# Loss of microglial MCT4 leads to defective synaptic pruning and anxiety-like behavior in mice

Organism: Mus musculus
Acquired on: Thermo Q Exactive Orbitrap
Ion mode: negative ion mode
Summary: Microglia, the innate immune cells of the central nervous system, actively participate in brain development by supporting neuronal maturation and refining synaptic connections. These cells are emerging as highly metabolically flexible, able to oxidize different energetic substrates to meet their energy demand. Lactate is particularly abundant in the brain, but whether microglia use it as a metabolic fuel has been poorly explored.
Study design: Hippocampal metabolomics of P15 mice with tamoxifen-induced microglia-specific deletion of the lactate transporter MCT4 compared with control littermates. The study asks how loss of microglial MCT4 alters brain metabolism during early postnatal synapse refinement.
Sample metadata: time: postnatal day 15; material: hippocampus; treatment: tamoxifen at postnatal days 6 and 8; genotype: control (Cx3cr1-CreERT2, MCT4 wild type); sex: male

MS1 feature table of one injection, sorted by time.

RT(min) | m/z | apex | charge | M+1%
1.50 | 194.981 | 9.7e3 | - | -
1.50 | 164.968 | 9.0e3 | - | -
1.50 | 148.961 | 4.9e3 | - | -
1.50 | 211.904 | 4.2e3 | - | -
1.50 | 183.909 | 3.8e3 | - | -
1.51 | 196.943 | 4.2e4 | - | -
1.51 | 210.958 | 2.9e4 | - | -
1.51 | 210.921 | 2.0e4 | - | -
1.51 | 151.951 | 1.5e4 | - | -
1.51 | 234.944 | 7.2e3 | - | -
1.51 | 326.110 | 6.0e3 | - | -
1.51 | 219.077 | 3.8e3 | - | -
1.52 | 184.937 | 8.8e3 | - | -
1.52 | 185.081 | 3.5e3 | - | -
1.52 | 170.944 | 3.1e3 | - | -
1.52 | 175.995 | 9.6e3 | - | -
1.52 | 166.930 | 3.4e3 | - | -
1.54 | 94.982 | 5.5e3 | - | -
1.54 | 244.982 | 5.1e3 | - | -
1.54 | 272.938 | 4.7e3 | - | -
1.54 | 171.019 | 2.9e3 | - | -
1.55 | 168.948 | 4.7e4 | - | -
1.55 | 187.918 | 6.8e3 | - | -
1.55 | 146.995 | 4.0e3 | - | -
1.55 | 173.103 | 3.0e3 | - | -
1.56 | 222.976 | 2.6e4 | - | -
1.56 | 212.937 | 3.9e3 | - | -
1.58 | 253.915 | 5.3e3 | - | -
1.58 | 154.910 | 3.6e3 | - | -
1.58 | 215.913 | 1.5e4 | - | -
1.58 | 132.943 | 1.5e4 | - | -
1.58 | 196.905 | 1.4e4 | - | -
1.58 | 161.979 | 1.3e4 | - | -
1.58 | 102.987 | 1.3e4 | - | -
1.58 | 258.922 | 6.8e3 | - | -
1.58 | 224.973 | 5.8e3 | - | -
1.58 | 158.958 | 5.4e3 | - | -
1.58 | 136.973 | 3.1e3 | - | -
1.59 | 238.954 | 3.9e4 | - | -
1.59 | 229.929 | 1.6e4 | - | -
1.59 | 242.979 | 1.5e4 | - | -
1.59 | 106.917 | 5.5e3 | - | -
1.59 | 108.936 | 5.2e3 | - | -
1.59 | 99.027 | 5.0e3 | - | -
1.59 | 223.976 | 4.7e3 | - | -
1.59 | 178.984 | 4.6e3 | - | -
1.59 | 246.962 | 4.4e3 | - | -
1.59 | 267.894 | 4.4e3 | - | -
1.59 | 94.003 | 4.1e3 | - | -
1.59 | 332.981 | 3.9e3 | - | -
1.59 | 92.032 | 3.7e3 | - | -
1.59 | 179.056 | 3.4e3 | - | -
1.59 | 130.061 | 3.0e3 | - | -
1.60 | 224.938 | 4.0e4 | - | -
1.60 | 193.962 | 3.2e4 | - | -
1.60 | 188.009 | 1.6e4 | - | -
1.60 | 197.903 | 1.4e4 | - | -
1.60 | 248.924 | 1.1e4 | - | -
1.60 | 262.939 | 1.1e4 | - | -
1.60 | 220.929 | 9.8e3 | - | -
1.60 | 152.914 | 9.1e3 | - | -
1.60 | 150.953 | 7.8e3 | - | -
1.60 | 239.899 | 7.3e3 | - | -
1.60 | 198.900 | 6.1e3 | - | -
1.60 | 212.932 | 5.7e3 | - | -
1.60 | 274.957 | 5.1e3 | - | -
1.60 | 149.046 | 4.8e3 | - | -
1.60 | 204.951 | 4.3e3 | - | -
1.60 | 100.022 | 3.0e3 | - | -
1.61 | 144.998 | 3.6e4 | 1 | 14
1.61 | 130.982 | 2.4e4 | - | -
1.61 | 208.960 | 2.4e4 | 1 | 20
1.61 | 135.956 | 2.2e4 | - | -
1.61 | 100.002 | 1.6e4 | - | -
1.61 | 186.953 | 8.6e3 | - | -
1.61 | 318.965 | 8.5e3 | - | -
1.61 | 322.923 | 5.4e3 | - | -
1.61 | 160.014 | 5.2e3 | - | -
1.61 | 280.912 | 4.2e3 | - | -
1.61 | 122.958 | 4.1e3 | - | -
1.61 | 222.120 | 4.0e3 | - | -
1.61 | 344.999 | 3.9e3 | - | -
1.61 | 213.934 | 3.8e3 | - | -
1.61 | 137.935 | 3.3e3 | - | -
1.61 | 269.012 | 3.2e3 | - | -
1.62 | 211.918 | 1.4e4 | - | -
1.62 | 179.946 | 1.3e4 | - | -
1.62 | 93.945 | 7.5e3 | - | -
1.62 | 295.925 | 5.1e3 | - | -
1.63 | 323.920 | 8.6e3 | - | -
1.63 | 276.955 | 6.9e3 | - | -
1.63 | 151.050 | 5.3e3 | - | -
1.63 | 288.973 | 4.2e3 | - | -
1.63 | 125.023 | 3.3e3 | - | -
1.64 | 188.979 | 4.9e3 | - | -
1.64 | 153.912 | 1.8e4 | - | -
1.64 | 194.960 | 8.3e3 | - | -
1.64 | 218.998 | 7.6e3 | - | -
1.64 | 175.963 | 5.9e3 | - | -
1.64 | 217.011 | 5.9e3 | - | -
1.64 | 202.995 | 5.1e3 | - | -
1.64 | 274.883 | 4.5e3 | - | -
1.64 | 336.938 | 4.4e3 | - | -
1.64 | 189.966 | 4.0e3 | - | -
1.65 | 228.964 | 2.2e4 | - | -
1.65 | 214.948 | 1.9e4 | - | -
1.65 | 290.935 | 1.6e4 | - | -
1.65 | 304.950 | 1.5e4 | - | -
1.65 | 256.927 | 1.3e4 | - | -
1.65 | 189.979 | 9.6e3 | - | -
1.65 | 374.992 | 8.7e3 | - | -
1.65 | 217.013 | 8.3e3 | - | -
1.65 | 308.907 | 7.2e3 | - | -
1.65 | 281.910 | 6.4e3 | - | -
1.65 | 356.906 | 5.0e3 | - | -
1.65 | 240.981 | 5.0e3 | - | -
1.65 | 240.968 | 4.7e3 | - | -
1.65 | 212.937 | 3.9e3 | - | -
1.65 | 83.026 | 3.8e3 | - | -
1.65 | 171.923 | 3.6e3 | - | -
1.65 | 265.891 | 3.4e3 | - | -
1.66 | 172.993 | 9.1e4 | 1 | 14
1.66 | 192.964 | 3.0e4 | - | -
1.66 | 106.927 | 2.7e4 | - | -
1.66 | 346.960 | 1.9e4 | - | -
1.66 | 137.939 | 1.5e4 | - | -
1.66 | 107.925 | 1.5e4 | - | -
1.66 | 121.940 | 1.2e4 | - | -
1.66 | 276.919 | 1.0e4 | - | -
1.66 | 364.933 | 9.0e3 | - | -
1.66 | 350.918 | 9.0e3 | - | -
1.66 | 200.880 | 8.1e3 | - | -
1.66 | 202.996 | 7.5e3 | - | -
1.66 | 260.902 | 6.1e3 | - | -
1.66 | 295.889 | 5.9e3 | - | -
1.66 | 393.962 | 5.8e3 | - | -
1.66 | 330.983 | 5.1e3 | - | -
1.66 | 296.951 | 4.3e3 | - | -
1.66 | 116.958 | 4.1e3 | - | -
1.66 | 282.936 | 3.7e3 | - | -
1.66 | 87.026 | 3.7e3 | - | -
1.67 | 242.911 | 7.3e3 | - | -
1.67 | 218.982 | 5.7e3 | - | -
1.67 | 120.922 | 4.8e3 | - | -
1.68 | 135.030 | 3.7e4 | - | -
1.68 | 332.945 | 2.0e4 | - | -
1.68 | 318.929 | 1.8e4 | - | -
1.68 | 365.931 | 1.2e4 | - | -
1.68 | 165.931 | 1.1e4 | - | -
1.68 | 309.905 | 1.0e4 | - | -
1.68 | 202.977 | 7.4e3 | - | -
1.68 | 337.936 | 6.8e3 | - | -
1.68 | 188.962 | 6.5e3 | - | -
1.68 | 304.914 | 5.6e3 | - | -
1.69 | 243.909 | 4.6e4 | - | -
1.69 | 360.976 | 1.5e4 | - | -
1.69 | 136.931 | 1.1e4 | - | -
1.69 | 130.086 | 8.8e3 | - | -
1.69 | 288.947 | 8.1e3 | - | -
1.69 | 148.938 | 5.4e3 | - | -
1.69 | 247.934 | 5.2e3 | - | -
1.70 | 156.990 | 6.7e4 | - | -
1.70 | 128.958 | 5.9e4 | - | -
1.70 | 142.974 | 5.1e4 | - | -
1.70 | 215.128 | 4.6e4 | - | -
1.70 | 164.020 | 3.9e4 | - | -
1.70 | 242.943 | 1.8e4 | - | -
1.70 | 100.963 | 1.6e4 | - | -
1.70 | 92.927 | 1.2e4 | - | -
1.70 | 337.900 | 1.0e4 | - | -
1.70 | 351.915 | 1.0e4 | - | -
1.70 | 145.086 | 9.3e3 | - | -
1.70 | 90.922 | 9.1e3 | - | -
1.70 | 379.947 | 8.8e3 | - | -
1.70 | 302.963 | 7.8e3 | - | -
1.70 | 274.932 | 7.3e3 | - | -
1.70 | 102.932 | 7.0e3 | - | -
1.70 | 199.918 | 7.0e3 | - | -
1.70 | 121.051 | 5.9e3 | - | -
1.70 | 342.891 | 5.8e3 | - | -
1.70 | 336.902 | 5.4e3 | - | -
1.70 | 286.949 | 5.2e3 | - | -
1.70 | 328.875 | 4.7e3 | - | -
1.70 | 130.963 | 4.4e3 | - | -
1.70 | 191.946 | 3.8e3 | - | -
1.71 | 219.077 | 2.2e4 | - | -
1.71 | 132.055 | 1.5e4 | - | -
1.71 | 215.010 | 1.1e4 | - | -
1.71 | 378.949 | 5.9e3 | - | -
1.71 | 325.912 | 5.3e3 | - | -
1.71 | 303.961 | 9.0e3 | - | -
1.72 | 140.985 | 8.7e4 | - | -
1.72 | 157.086 | 7.0e4 | 1 | 8
1.72 | 115.919 | 6.9e4 | - | -
1.72 | 229.144 | 6.6e4 | - | -
1.72 | 159.101 | 5.0e4 | - | -
1.72 | 158.977 | 4.7e4 | 1 | 11
1.72 | 143.070 | 3.7e4 | - | -
1.72 | 160.934 | 3.4e4 | 1 | 15
1.72 | 192.928 | 2.6e4 | - | -
